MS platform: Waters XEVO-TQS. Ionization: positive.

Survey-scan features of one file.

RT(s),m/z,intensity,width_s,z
25,174.922,8.0e6,20,-
25,156.543,7.4e6,12,-
25,115.942,7.2e6,29,-
30,137.332,1.3e8,16,-
30,136.627,1.3e8,14,-
30,136.563,1.2e8,14,-
30,136.499,8.9e7,12,-
30,306.958,5.5e7,8,-
30,306.766,5.5e7,8,-
30,307.022,5.5e7,8,-
30,306.830,5.4e7,8,-
30,307.086,5.2e7,8,-
30,306.894,5.2e7,8,-
30,307.214,5.2e7,8,-
30,307.150,5.1e7,8,-
30,307.278,5.1e7,8,-
30,306.702,4.9e7,8,-
30,307.342,4.9e7,14,-
30,306.638,4.6e7,8,-
30,307.406,3.9e7,14,-
30,306.574,3.8e7,8,-
30,136.435,3.6e7,14,-
30,291.143,3.0e7,16,-
30,290.951,2.3e7,8,-
30,137.908,2.1e7,14,-
30,137.972,2.0e7,18,-
30,138.164,1.9e7,14,-
30,138.100,1.9e7,14,-
30,137.652,1.8e7,16,-
30,137.780,1.8e7,12,-
30,137.844,1.6e7,14,-
32,137.396,1.2e8,14,-
32,137.460,1.0e8,12,-
32,137.524,6.5e7,8,-
32,137.588,3.4e7,8,-
32,307.471,3.0e7,20,-
32,153.854,2.9e7,8,-
32,307.535,2.8e7,20,-
32,153.725,2.3e7,8,-
32,138.228,2.3e7,16,-
32,307.599,2.3e7,12,-
32,137.716,2.1e7,16,-
32,138.292,1.7e7,14,-
32,138.036,1.7e7,14,-
32,138.356,1.6e7,12,-
32,117.159,1.0e7,18,-
34,152.957,5.2e7,8,-
34,153.085,5.0e7,10,-
34,153.021,5.0e7,12,-
34,153.149,4.9e7,10,-
34,153.277,4.7e7,6,-
34,153.213,4.6e7,14,-
34,152.829,4.6e7,12,-
34,152.893,4.6e7,12,-
34,153.341,4.3e7,6,-
34,152.701,4.1e7,8,-
34,152.765,4.1e7,8,-
34,152.637,4.0e7,8,-
34,153.405,3.9e7,8,-
34,152.189,3.1e7,14,-
34,152.573,3.1e7,14,-
34,153.469,2.9e7,8,-
34,153.918,2.9e7,12,-
34,154.046,2.9e7,8,-
34,154.238,2.8e7,8,-
34,154.174,2.8e7,8,-
34,153.789,2.7e7,8,-
34,153.597,2.7e7,8,-
34,153.982,2.6e7,8,-
34,151.804,2.6e7,6,-
34,152.060,2.5e7,8,-
34,154.110,2.5e7,8,-
34,152.124,2.5e7,12,-
34,153.533,2.5e7,8,-
34,152.253,2.5e7,8,-
34,151.932,2.5e7,12,-
34,151.868,2.5e7,8,-
34,154.366,2.4e7,6,-
34,151.996,2.4e7,12,-
34,154.302,2.4e7,8,-
34,153.661,2.4e7,8,-
34,152.317,2.2e7,12,-
34,151.740,2.1e7,14,-
34,152.509,2.1e7,8,-
34,151.676,2.1e7,10,-
34,125.933,1.6e7,6,-
34,126.253,1.4e7,8,-
34,126.189,1.4e7,8,-
34,126.317,1.2e7,8,-
34,125.997,1.1e7,10,-
34,125.869,8.1e6,12,-
34,73.931,7.0e6,14,-
36,124.908,1.1e7,10,-
36,116.967,7.3e6,18,-
36,111.011,5.0e6,22,-
38,123.563,1.3e8,12,-
38,122.474,1.3e8,14,-
38,124.204,1.1e8,12,-
38,123.627,1.1e8,12,-
38,123.883,1.1e8,12,-
38,124.075,1.1e8,12,-
38,124.139,1.1e8,12,-
38,124.268,1.1e8,12,-
38,123.691,1.1e8,12,-
38,123.755,1.1e8,12,-
38,124.011,1.0e8,10,-
38,123.947,1.0e8,12,-
38,124.332,1.0e8,12,-
38,123.819,1.0e8,12,-
38,124.396,9.3e7,10,-
38,80.015,6.9e7,10,-
38,80.079,6.9e7,10,-
38,124.460,6.4e7,10,-
38,80.207,6.2e7,10,-
38,80.143,6.1e7,12,-
38,79.951,5.9e7,10,-
38,80.335,5.8e7,10,-
38,80.271,5.6e7,8,-
38,79.823,5.6e7,10,-
38,79.887,5.5e7,10,-
38,79.759,5.4e7,10,-
38,79.695,5.0e7,12,-
38,80.399,3.9e7,10,-
38,79.631,3.8e7,10,-
38,96.026,3.8e7,10,-
38,124.524,3.7e7,10,-
38,96.154,3.7e7,10,-
38,96.090,3.6e7,10,-
38,95.898,3.5e7,10,-
38,96.218,3.4e7,8,-
38,95.962,3.4e7,10,-
38,95.770,3.3e7,8,-
38,96.282,3.3e7,8,-
38,95.834,3.2e7,10,-
38,95.705,2.9e7,8,-
38,79.567,2.6e7,8,-
38,96.410,2.2e7,10,-
38,95.641,2.2e7,8,-
38,79.503,1.8e7,8,-
38,95.577,1.8e7,8,-
38,80.463,1.7e7,8,-
38,125.228,1.4e7,12,-
38,124.588,1.4e7,8,-
38,95.513,1.2e7,8,-
38,79.439,1.2e7,8,-
38,124.652,1.2e7,8,-
38,125.036,1.1e7,14,-
38,124.972,1.1e7,10,-
38,125.164,1.1e7,10,-
38,121.386,1.1e7,20,-
38,74.059,8.5e6,31,-
38,117.031,7.5e6,18,-
40,96.346,3.2e7,8,-
40,124.844,1.4e7,8,-
40,124.780,1.1e7,10,-
40,125.292,1.1e7,10,-
40,124.716,1.0e7,8,-
40,87.316,5.9e6,8,-
42,74.187,7.4e6,12,-
44,456.846,2.3e7,6,-
44,457.038,2.2e7,6,-
44,457.166,2.2e7,8,-
44,457.230,2.0e7,6,-
44,456.782,1.8e7,8,-
44,257.974,5.2e6,8,-
46,202.713,5.2e6,20,-
48,385.073,6.3e7,8,-
48,384.817,5.8e7,8,-
48,385.201,5.7e7,10,-
48,384.881,5.2e7,10,-
48,385.009,5.1e7,10,-
48,385.137,5.0e7,10,-
48,384.945,5.0e7,10,-
48,385.329,4.8e7,10,-
48,385.265,4.7e7,10,-
48,384.689,4.5e7,10,-
48,384.753,4.2e7,10,-
48,385.393,3.9e7,10,-
48,384.625,3.7e7,8,-
48,385.457,3.6e7,10,-
48,385.521,3.0e7,10,-
48,385.649,2.5e7,10,-
48,384.561,2.3e7,8,-
48,385.713,1.5e7,12,-
48,385.841,1.4e7,8,-
48,386.225,1.2e7,8,-
48,385.777,1.2e7,14,-
48,385.969,1.2e7,8,-
48,386.418,9.4e6,8,-
48,384.497,9.3e6,8,-
50,385.585,2.4e7,10,-
50,271.101,1.2e7,16,-
50,270.909,1.2e7,27,-
50,271.229,1.2e7,12,-
50,271.165,1.1e7,27,-
50,385.905,1.1e7,8,-
50,271.293,8.0e6,27,-
50,293.000,4.4e6,8,-
52,120.105,5.1e7,10,-
52,119.977,4.8e7,10,-
52,119.849,4.6e7,12,-
52,119.913,4.6e7,10,-
52,120.233,4.5e7,10,-
52,120.041,4.5e7,12,-
52,120.169,4.3e7,12,-
52,119.785,4.3e7,12,-
52,166.021,4.1e7,8,-
52,120.297,4.1e7,12,-
52,119.721,4.0e7,10,-
52,165.957,3.8e7,8,-
52,120.361,3.6e7,10,-
52,166.149,3.5e7,10,-
52,166.085,3.5e7,8,-
52,166.213,3.5e7,8,-
52,165.829,3.4e7,10,-
52,165.764,3.4e7,8,-
52,165.893,3.3e7,8,-
52,166.277,3.2e7,10,-
52,119.657,3.2e7,10,-
52,166.341,2.7e7,10,-
52,119.593,2.5e7,10,-
52,165.700,2.5e7,8,-
52,166.405,2.4e7,10,-
52,165.636,2.3e7,8,-
52,166.469,2.1e7,10,-
52,165.572,1.9e7,10,-
52,119.529,1.5e7,12,-
52,166.533,1.4e7,8,-
52,103.134,8.2e6,8,-
52,102.942,7.7e6,8,-
52,121.258,6.8e6,20,-
54,120.425,3.3e7,14,-
54,170.439,1.6e7,8,-
54,131.440,1.5e7,16,-
54,170.375,1.5e7,14,-
54,169.799,1.4e7,22,-
54,170.503,1.4e7,8,-
54,170.247,1.4e7,27,-
54,142.135,1.2e7,6,-
54,120.553,1.2e7,8,-
54,142.391,1.2e7,12,-
54,142.327,1.1e7,12,-
54,188.049,1.0e7,10,-
54,130.672,1.0e7,65,-
54,188.241,9.4e6,8,-
54,142.070,9.4e6,22,-
54,188.113,8.5e6,8,-
54,187.921,8.0e6,10,-
54,101.917,7.3e6,61,-
54,187.985,7.2e6,8,-
54,102.366,7.1e6,47,-
54,95.193,6.5e6,8,-
54,187.857,6.1e6,10,-
54,171.080,6.0e6,18,-
54,187.793,5.7e6,10,-
54,142.583,5.5e6,14,-
54,86.804,5.4e6,22,-
54,171.016,5.1e6,24,-
56,100.188,4.4e7,10,-
56,100.060,4.0e7,12,-
56,100.124,3.9e7,10,-
56,100.252,3.7e7,10,-
56,99.868,3.4e7,12,-
56,99.932,3.4e7,10,-
56,99.996,3.4e7,10,-
56,100.380,3.3e7,8,-
56,100.316,3.2e7,10,-
56,99.804,3.1e7,12,-
56,99.740,2.4e7,10,-
56,99.676,2.4e7,10,-
56,99.612,2.0e7,10,-
56,100.445,2.0e7,10,-
56,118.504,1.9e7,14,-
56,99.548,1.3e7,8,-
56,100.509,1.2e7,8,-
56,141.878,1.1e7,12,-
56,74.123,9.0e6,20,-
56,102.430,7.4e6,10,-
56,73.995,7.3e6,31,-
56,130.543,7.2e6,55,-
56,142.903,6.8e6,31,-
56,160.770,6.5e6,24,-
56,73.803,6.3e6,16,-
56,161.346,5.1e6,8,-
58,83.858,7.4e6,33,-
58,73.867,7.3e6,33,-
58,101.789,6.5e6,57,-
58,117.351,5.9e6,10,-
58,142.967,5.9e6,45,-
58,74.315,5.7e6,8,-
58,142.839,5.2e6,37,-
58,83.794,5.2e6,41,-
60,379.182,8.3e6,12,-
60,101.982,8.2e6,65,-
60,87.252,6.9e6,14,-
60,86.932,6.6e6,51,-
60,101.725,6.2e6,45,-
60,73.739,5.8e6,82,-
60,142.775,5.8e6,22,-
60,160.706,5.6e6,47,-
60,143.159,4.9e6,24,-
62,101.853,7.5e6,53,-
62,74.251,5.8e6,10,-
64,268.732,1.3e8,16,-
64,135.923,1.3e8,10,-
64,136.051,1.3e8,16,-
64,136.179,1.3e8,16,-
64,135.987,1.3e8,16,-
64,268.796,1.3e8,16,-
64,136.243,1.2e8,16,-
64,267.515,1.2e8,10,-
64,135.795,1.2e8,10,-
64,136.115,1.2e8,16,-
64,135.859,1.2e8,16,-
64,136.371,1.2e8,14,-
64,135.731,1.2e8,10,-
64,136.307,1.1e8,16,-
64,268.988,1.1e8,10,-
64,135.667,1.1e8,10,-
64,269.244,1.1e8,14,-
64,268.924,1.0e8,14,-
64,269.116,1.0e8,14,-
64,269.180,1.0e8,14,-
64,269.052,9.9e7,14,-
64,268.860,9.9e7,14,-
64,135.603,9.8e7,10,-
64,269.372,9.4e7,12,-
64,269.308,9.4e7,14,-
64,136.435,9.2e7,16,-
64,269.436,8.5e7,12,-
64,269.500,7.8e7,14,-
64,135.539,6.6e7,10,-
64,269.564,6.1e7,14,-
64,136.499,5.9e7,16,-
64,267.451,5.2e7,10,-
64,269.628,5.0e7,14,-
64,136.563,3.8e7,16,-
64,269.692,3.3e7,12,-
64,269.756,3.0e7,8,-
64,135.474,3.0e7,10,-
64,267.387,2.8e7,14,-
64,267.323,2.2e7,8,-
64,270.077,2.0e7,12,-
64,270.269,2.0e7,12,-
64,270.397,1.8e7,14,-
64,270.012,1.7e7,8,-
64,270.461,1.7e7,16,-
64,269.884,1.7e7,12,-
64,270.141,1.6e7,12,-
64,269.820,1.6e7,12,-
64,135.410,1.5e7,12,-
64,270.525,1.5e7,10,-
64,270.333,1.3e7,14,-
64,270.589,1.3e7,27,-
64,270.653,8.0e6,22,-
64,101.661,5.8e6,33,-
66,151.996,2.6e7,8,-
66,151.804,2.5e7,12,-
66,151.932,2.5e7,8,-
68,152.060,2.9e7,8,-
68,312.465,2.6e7,8,-
68,152.253,2.6e7,8,-
68,151.868,2.4e7,10,-
68,151.612,2.0e7,8,-
68,207.900,1.3e7,12,-
68,207.836,1.2e7,12,-
68,208.092,1.2e7,8,-
68,315.026,1.2e7,8,-
68,295.049,7.0e6,12,-
68,224.229,5.9e6,27,-
68,224.293,4.7e6,8,-
70,312.657,1.3e8,8,-
70,313.425,1.3e8,8,-
70,312.593,1.3e8,8,-
70,313.489,1.0e8,12,-
70,312.529,9.4e7,8,-
70,313.553,8.1e7,10,-
70,313.617,6.4e7,12,-
70,313.681,4.8e7,12,-
70,314.258,3.9e7,6,-
70,314.194,3.7e7,6,-
70,314.130,3.5e7,8,-
70,313.809,3.5e7,8,-
70,313.745,3.4e7,12,-
70,314.066,3.3e7,8,-
70,314.322,3.2e7,8,-
70,314.002,3.2e7,10,-
70,313.874,3.1e7,8,-
70,313.938,3.0e7,8,-
70,314.450,2.8e7,6,-
70,314.386,2.6e7,8,-
70,314.578,2.1e7,8,-
70,314.514,2.0e7,8,-
70,334.875,1.9e7,6,-
70,335.067,1.6e7,6,-
70,335.131,1.6e7,6,-
70,271.037,1.6e7,8,-
70,335.259,1.5e7,6,-
70,314.962,1.5e7,8,-
70,315.090,1.4e7,6,-
